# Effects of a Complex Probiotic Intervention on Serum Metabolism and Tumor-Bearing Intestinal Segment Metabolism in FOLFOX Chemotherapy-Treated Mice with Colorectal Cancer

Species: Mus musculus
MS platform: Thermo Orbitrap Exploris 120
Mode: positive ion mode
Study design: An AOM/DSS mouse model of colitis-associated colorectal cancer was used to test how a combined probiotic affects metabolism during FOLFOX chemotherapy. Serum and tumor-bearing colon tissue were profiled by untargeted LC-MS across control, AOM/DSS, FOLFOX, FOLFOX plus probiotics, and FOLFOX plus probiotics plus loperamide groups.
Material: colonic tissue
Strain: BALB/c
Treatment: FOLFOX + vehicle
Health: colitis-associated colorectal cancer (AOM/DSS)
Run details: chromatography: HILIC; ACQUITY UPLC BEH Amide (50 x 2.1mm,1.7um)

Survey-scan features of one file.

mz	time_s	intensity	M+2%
415.738	187	5.5e5	-
100.076	187	5.3e5	-
176.128	187	5.3e5	-
333.793	187	5.1e5	-
477.739	187	3.4e5	-
142.035	187	3.0e5	-
377.782	187	2.5e5	-
398.769	187	2.3e5	-
335.791	187	1.8e5	-
560.726	187	1.8e5	-
515.695	187	1.7e5	-
83.060	188	1.6e6	-
83.120	189	1.3e6	-
122.082	189	8.8e5	-
159.194	189	4.0e5	-
277.826	189	2.6e5	-
131.118	189	1.3e6	-
170.254	189	5.2e5	-
85.153	189	3.7e5	-
85.112	189	2.7e5	-
107.114	189	2.4e5	-
85.138	189	2.3e5	-
298.813	190	9.2e5	-
282.903	190	1.9e5	-
177.087	190	1.7e5	-
217.118	191	2.0e6	-
85.136	191	6.2e5	-
146.081	191	5.5e5	-
178.107	191	4.3e5	-
354.780	191	2.9e5	-
300.811	191	2.7e5	-
303.191	191	2.3e5	-
196.097	191	1.2e6	-
186.112	191	3.3e5	-
332.031	191	2.6e5	-
283.062	192	2.1e6	8
184.090	192	1.8e6	6
201.117	192	1.0e6	-
99.091	192	4.4e5	-
195.881	192	4.2e5	-
320.170	192	2.3e5	-
127.050	192	2.1e5	-
276.065	192	1.8e5	-
120.096	192	1.7e5	-
118.086	193	2.4e6	-
148.097	193	2.2e6	-
165.051	193	1.9e6	-
70.065	193	1.4e6	-
112.087	193	1.1e6	-
143.081	193	9.4e5	-
75.055	193	7.2e5	-
127.123	193	6.7e5	-
120.011	193	6.5e5	-
120.065	193	6.4e5	-
228.080	193	5.9e5	-
199.119	193	5.3e5	-
274.274	193	4.4e5	-
124.024	193	4.0e5	-
157.061	193	2.2e5	-
174.149	193	2.1e5	-
168.077	193	2.0e5	-
141.066	193	1.9e5	-
194.117	193	1.7e5	-
104.070	193	2.0e6	-
172.071	193	1.6e6	-
173.103	193	1.6e6	-
241.154	193	1.1e6	-
140.002	193	1.1e6	-
156.149	193	5.9e5	-
85.076	193	5.5e5	-
529.294	193	4.7e5	-
157.097	193	4.2e5	-
516.314	193	4.1e5	-
207.097	193	3.4e5	-
142.086	193	3.2e5	-
175.090	193	3.1e5	-
127.097	193	3.0e5	-
416.264	193	3.0e5	-
150.058	193	2.6e5	-
177.125	193	2.4e5	-
179.118	193	2.2e5	-
399.765	193	1.8e5	-
212.852	193	1.8e5	-
230.186	194	1.9e6	-
171.149	194	9.1e5	-
109.076	194	7.7e5	-
205.118	194	5.9e5	-
216.123	194	5.2e5	-
216.868	194	4.2e5	-
114.077	194	3.1e5	-
111.055	194	2.9e5	-
166.051	194	2.0e5	-
129.102	194	1.7e5	-
317.819	194	1.7e5	-
83.060	195	2.1e6	-
74.096	195	1.2e6	-
97.076	195	7.1e5	-
225.207	195	3.9e5	-
88.112	195	3.9e5	-
90.091	195	3.0e5	-
